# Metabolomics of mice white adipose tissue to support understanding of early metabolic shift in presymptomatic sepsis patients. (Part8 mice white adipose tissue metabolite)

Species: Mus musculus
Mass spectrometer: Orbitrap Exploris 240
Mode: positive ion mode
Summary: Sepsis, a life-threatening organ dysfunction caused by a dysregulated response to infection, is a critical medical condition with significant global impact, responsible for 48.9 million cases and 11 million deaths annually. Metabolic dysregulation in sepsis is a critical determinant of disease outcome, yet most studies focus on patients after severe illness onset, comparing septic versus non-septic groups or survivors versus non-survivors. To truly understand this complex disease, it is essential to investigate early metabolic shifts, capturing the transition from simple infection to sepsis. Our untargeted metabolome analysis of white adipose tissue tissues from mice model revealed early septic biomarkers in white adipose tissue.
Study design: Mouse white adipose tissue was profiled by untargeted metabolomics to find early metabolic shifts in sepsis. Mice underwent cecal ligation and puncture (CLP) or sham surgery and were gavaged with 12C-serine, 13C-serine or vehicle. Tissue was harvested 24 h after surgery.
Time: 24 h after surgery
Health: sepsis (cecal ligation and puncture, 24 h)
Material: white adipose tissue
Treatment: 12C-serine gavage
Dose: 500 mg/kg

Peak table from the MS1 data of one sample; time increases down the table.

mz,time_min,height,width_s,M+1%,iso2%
632.277,11.51,5.7e4,21,-,-
553.407,11.52,4.6e5,22,37,-
513.415,11.52,1.7e5,22,31,-
565.855,11.52,9.7e4,15,-,-
587.868,11.52,7.0e4,9,-,-
184.133,11.52,6.5e4,13,-,-
628.380,11.52,6.1e4,5,-,-
471.795,11.52,5.8e4,9,-,-
371.328,11.52,5.8e4,5,-,-
548.452,11.53,2.3e5,23,37,-
355.286,11.53,6.3e4,7,-,-
154.123,11.53,5.9e4,13,-,-
89.964,11.54,6.7e4,18,-,-
257.248,11.54,6.4e4,7,-,-
507.793,11.55,8.5e4,37,-,-
109.065,11.55,8.0e4,23,-,-
503.799,11.55,7.3e4,7,-,-
172.170,11.55,7.2e4,14,-,-
631.393,11.55,6.5e4,3,-,-
269.174,11.55,5.8e4,7,-,-
67.054,11.55,5.7e4,5,-,-
127.112,11.56,8.1e4,15,-,-
336.326,11.56,7.8e4,35,-,-
207.174,11.56,6.0e4,10,-,-
177.112,11.56,5.9e4,5,-,-
195.101,11.56,5.9e4,7,-,-
470.351,11.57,8.7e4,5,-,-
192.008,11.57,7.1e4,16,-,-
295.225,11.57,6.4e4,8,-,-
153.127,11.57,6.4e4,9,-,-
320.920,11.57,6.0e4,13,-,-
143.107,11.57,5.8e4,6,-,-
703.575,11.58,1.3e5,47,-,-
98.079,11.58,8.2e4,66,-,-
253.946,11.58,6.1e4,10,-,-
336.311,11.58,5.7e4,10,-,-
236.072,11.59,1.1e5,206,-,-
87.085,11.59,8.7e4,3,-,-
300.290,11.59,8.2e4,16,-,-
184.144,11.59,6.3e4,6,-,-
225.185,11.59,6.3e4,22,-,-
207.159,11.59,6.1e4,7,-,-
700.427,11.59,6.0e4,9,-,-
196.126,11.60,5.9e4,5,-,-
448.337,11.62,8.8e4,4,-,-
89.085,11.62,8.1e4,13,-,-
359.243,11.62,7.4e4,5,-,-
229.143,11.63,7.5e4,5,-,-
587.868,11.63,6.9e4,14,-,-
467.301,11.63,6.6e4,6,-,-
127.075,11.63,6.4e4,4,-,-
438.379,11.64,5.7e5,9,-,-
371.363,11.64,2.7e5,5,-,-
87.078,11.64,2.6e5,14,-,-
237.221,11.64,1.2e5,8,-,-
258.214,11.64,9.9e4,105,-,-
538.539,11.64,6.7e4,41,-,-
834.614,11.64,6.6e4,3,-,-
185.154,11.64,6.5e4,9,-,-
287.269,11.64,6.3e4,5,-,-
609.881,11.64,5.8e4,5,-,-
255.232,11.65,4.1e5,7,18,-
394.353,11.65,2.5e5,11,-,-
272.258,11.65,2.1e5,7,-,-
340.358,11.65,1.9e5,24,-,-
253.142,11.65,7.0e4,110,-,-
377.326,11.66,1.3e5,11,-,-
491.309,11.66,8.1e4,7,-,-
404.311,11.66,6.8e4,5,-,-
339.251,11.67,1.8e5,5,-,-
190.077,11.67,1.2e5,222,-,-
277.214,11.67,1.1e5,6,-,-
317.269,11.67,9.3e4,3,-,-
543.842,11.67,8.0e4,5,-,-
197.117,11.67,7.2e4,13,-,-
233.175,11.67,5.8e4,11,-,-
175.036,11.67,5.8e4,11,-,-
206.988,11.68,7.8e4,20,-,-
125.032,11.68,6.4e4,6,-,-
315.253,11.69,4.9e5,5,19,-
444.405,11.69,8.3e4,28,-,-
213.185,11.69,8.3e4,9,-,-
565.855,11.69,8.0e4,9,-,-
337.235,11.69,7.9e4,3,-,-
518.812,11.69,7.5e4,15,-,-
631.393,11.69,7.5e4,5,-,-
163.075,11.70,8.3e4,41,-,-
103.050,11.70,7.2e4,16,-,-
129.091,11.70,7.0e4,7,-,-
114.055,11.70,6.2e4,7,-,-
129.048,11.70,6.0e4,15,-,-
241.180,11.71,1.0e5,15,-,-
168.102,11.71,6.7e4,18,-,-
229.143,11.71,6.6e4,7,-,-
230.890,11.71,6.0e4,6,-,-
393.298,11.73,2.4e5,12,25,-
427.378,11.73,2.4e5,42,-,-
449.360,11.73,1.1e5,34,-,-
402.358,11.73,9.5e4,20,-,-
285.298,11.73,7.8e4,39,-,-
529.332,11.73,7.6e4,16,-,-
448.350,11.73,7.5e4,6,-,-
184.133,11.73,7.4e4,16,-,-
139.075,11.73,7.1e4,6,-,-
549.507,11.73,6.7e4,5,-,-
804.490,11.73,6.6e4,7,-,-
88.087,11.73,5.9e4,4,-,-
388.342,11.74,8.5e4,10,-,-
148.097,11.74,7.2e4,22,-,-
632.277,11.74,5.9e4,8,-,-
702.536,11.75,4.0e5,8,42,-
103.075,11.75,7.7e4,99,-,-
533.340,11.75,6.4e4,10,-,-
270.315,11.76,1.4e5,6,-,-
747.567,11.76,1.0e5,7,-,-
281.912,11.76,8.9e4,109,-,-
551.345,11.76,8.8e4,5,-,-
503.799,11.76,7.3e4,7,-,-
215.126,11.76,7.0e4,97,-,-
187.096,11.76,6.4e4,13,-,-
371.101,11.77,4.7e5,5,32,-
537.149,11.77,1.6e5,5,50,-
760.463,11.77,1.1e5,3,-,-
230.183,11.77,7.8e4,45,-,-
359.243,11.77,7.1e4,5,-,-
347.125,11.77,6.7e4,7,-,-
143.107,11.77,6.4e4,11,-,-
619.527,11.77,6.1e4,26,-,-
549.455,11.77,5.9e4,5,-,-
196.126,11.77,5.8e4,6,-,-
129.055,11.78,1.1e5,206,-,-
470.812,11.78,7.1e4,5,-,-
267.268,11.78,6.7e4,5,-,-
246.178,11.78,6.5e4,5,-,-
154.123,11.78,6.4e4,5,-,-
244.227,11.78,6.2e4,17,-,-
328.011,11.78,6.2e4,7,-,-
423.275,11.78,6.1e4,5,-,-
471.796,11.78,5.8e4,30,-,-
659.513,11.79,1.9e5,7,-,-
249.206,11.79,7.5e4,47,-,-
135.969,11.79,7.1e4,7,-,-
331.889,11.79,7.0e4,16,-,-
557.348,11.79,6.7e4,5,-,-
207.174,11.79,6.3e4,6,-,-
192.008,11.79,6.0e4,6,-,-
670.232,11.79,5.9e4,11,-,-
311.164,11.80,1.1e5,5,-,-
183.138,11.80,8.4e4,86,-,-
361.222,11.80,7.9e4,9,-,-
269.211,11.80,7.7e4,65,-,-
135.102,11.80,7.1e4,32,-,-
598.453,11.80,6.0e4,5,-,-
335.279,11.80,5.9e4,6,-,-
477.301,11.81,8.0e4,16,-,-
319.284,11.82,8.0e4,32,-,-
614.484,11.84,6.3e5,7,37,-
369.384,11.84,2.3e5,8,-,-
144.983,11.84,8.1e4,87,-,-
428.379,11.84,6.3e4,9,-,-
365.303,11.84,5.8e4,3,-,-
181.987,11.84,5.8e4,3,-,-
730.531,11.85,1.1e5,7,-,-
535.335,11.85,8.9e4,39,-,-
70.073,11.85,7.5e4,15,-,-
143.070,11.85,7.4e4,60,-,-
168.102,11.85,6.5e4,22,-,-
219.138,11.85,6.1e4,4,-,-
193.159,11.85,5.8e4,5,-,-
177.956,11.86,8.1e4,41,-,-
271.206,11.87,1.0e5,12,-,-
97.101,11.87,9.6e4,35,-,-
213.160,11.87,9.1e4,144,-,-
537.463,11.87,7.0e4,19,-,-
193.122,11.88,8.8e4,91,-,-
557.348,11.88,8.5e4,37,-,-
111.080,11.88,6.0e4,6,-,-
281.211,11.88,5.7e4,8,-,-
337.932,11.89,7.0e4,12,-,-
631.391,11.89,6.1e4,3,-,-
121.954,11.90,6.9e4,8,-,-
238.099,11.90,6.2e4,7,-,-
687.508,11.91,8.5e4,6,-,-
716.436,11.91,6.8e4,12,-,-
434.852,11.91,6.7e4,30,-,-
377.229,11.92,2.3e5,5,-,-
503.799,11.92,8.6e4,69,-,-
326.147,11.92,6.0e4,8,-,-
348.274,11.93,1.1e5,7,-,-
441.298,11.93,1.0e5,262,-,-
639.397,11.93,6.0e4,5,-,-
686.504,11.95,1.7e5,9,-,-
270.279,11.95,1.6e5,7,-,-
136.990,11.95,8.1e4,63,-,-
172.170,11.95,6.6e4,7,-,-
719.703,11.95,6.6e4,5,-,-
187.096,11.95,6.1e4,7,-,-
113.096,11.95,5.8e4,6,-,-
415.211,11.96,7.6e4,64,-,-
359.243,11.96,6.7e4,24,-,-
